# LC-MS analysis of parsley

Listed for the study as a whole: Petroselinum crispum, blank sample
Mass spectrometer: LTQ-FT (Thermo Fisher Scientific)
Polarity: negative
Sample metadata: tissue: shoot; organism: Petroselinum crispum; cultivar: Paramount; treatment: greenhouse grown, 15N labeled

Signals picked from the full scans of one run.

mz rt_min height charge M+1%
443.1929 34.76 5.8e4 1 20
925.3562 34.76 3.2e4 1 48
495.2089 34.76 2.4e4 - -
477.1620 34.80 9.5e4 1 18
859.3459 34.80 8.3e4 1 37
889.3350 34.80 4.8e4 1 40
865.2998 34.80 2.6e4 1 35
833.2365 34.84 7.5e4 1 43
985.3416 34.84 6.4e4 1 39
475.1464 34.84 4.5e4 - -
581.6091 34.84 2.2e4 - -
523.1677 34.84 2.2e4 - -
941.3510 34.84 2.0e4 1 42
650.0340 34.84 2.0e4 - -
526.2207 34.84 1.8e4 - -
623.1625 34.88 6.2e4 1 29
519.1363 34.88 5.9e4 1 25
641.1733 34.88 4.3e4 1 28
803.2630 34.88 2.7e4 1 35
415.1017 34.88 2.0e4 - -
897.2672 34.88 1.9e4 1 42
1069.3058 34.91 5.1e4 1 53
1087.3162 34.91 4.3e4 1 49
929.2336 34.91 2.5e4 1 42
625.1997 34.91 1.8e4 1 31
1337.4239 34.95 6.9e4 1 68
435.1880 34.95 4.0e4 1 27
391.1980 34.95 2.8e4 1 17
791.2995 34.95 2.3e4 1 62
847.2531 34.95 2.1e4 1 43
627.2150 34.95 1.8e4 1 34
1327.4757 34.95 1.7e4 1 61
565.2511 34.99 6.5e4 1 28
721.2571 34.99 4.4e4 1 30
823.2887 34.99 3.3e4 1 37
795.3324 34.99 3.1e4 1 52
467.1601 34.99 2.7e4 1 19
769.2785 34.99 2.3e4 1 34
969.3465 34.99 2.0e4 1 57
896.3120 35.02 9.1e4 - -
851.3561 35.02 7.1e4 1 36
949.3196 35.02 5.0e4 1 47
451.2192 35.02 4.0e4 1 27
907.3090 35.02 4.0e4 - -
927.3353 35.02 3.2e4 1 48
286.0654 35.02 2.1e4 1 18
581.6160 35.02 1.7e4 - -
1131.4004 35.05 5.3e4 1 48
1125.3533 35.05 3.5e4 1 50
783.3667 35.05 3.0e4 1 39
849.3416 35.05 2.4e4 1 38
1247.3549 35.05 2.1e4 1 50
803.3564 35.05 2.1e4 - -
625.1417 35.05 2.0e4 1 26
791.2626 35.05 1.7e4 1 39
731.2619 35.09 8.7e4 1 29
685.2569 35.09 5.0e4 1 33
863.2832 35.09 4.7e4 1 40
395.1928 35.09 2.8e4 1 16
461.1672 35.09 2.3e4 1 25
581.6319 35.09 1.8e4 - -
847.2159 35.12 6.3e4 1 37
867.3145 35.12 3.5e4 1 46
761.3455 35.12 3.1e4 1 42
801.2103 35.12 3.1e4 1 44
677.2670 35.12 2.2e4 1 43
829.3713 35.12 1.9e4 1 37
725.3246 35.12 1.8e4 1 36
849.3610 35.12 1.8e4 1 44
817.3348 35.16 9.2e4 1 37
899.3401 35.16 2.7e4 1 52
871.3454 35.16 2.6e4 1 35
697.2565 35.16 2.4e4 - -
939.3717 35.16 2.0e4 1 41
503.1777 35.20 9.8e4 1 19
663.2148 35.20 5.7e4 1 25
449.2034 35.20 4.4e4 1 21
345.1195 35.20 3.2e4 1 18
493.2296 35.20 2.5e4 - -
391.1250 35.20 2.1e4 1 16
577.2720 35.23 9.4e4 1 21
417.1407 35.23 8.4e4 1 17
329.0882 35.23 4.8e4 1 14
735.2355 35.23 3.1e4 1 37
703.2095 35.23 2.5e4 1 28
505.1933 35.23 2.2e4 1 25
779.2975 35.23 1.8e4 1 40
527.2352 35.36 2.9e4 1 23
295.1402 35.36 2.8e4 1 12
725.2147 35.40 8.9e4 1 29
679.2096 35.40 2.9e4 - -
509.1882 35.40 2.3e4 1 17
581.2457 35.43 3.1e4 1 26
585.1467 35.43 3.0e4 1 22
533.2457 35.43 2.2e4 1 22
609.2044 35.43 1.9e4 1 28
647.2561 35.47 7.2e4 1 27
979.2942 35.47 4.1e4 1 42
1133.3054 35.47 3.2e4 1 52
377.1457 35.47 2.0e4 1 16
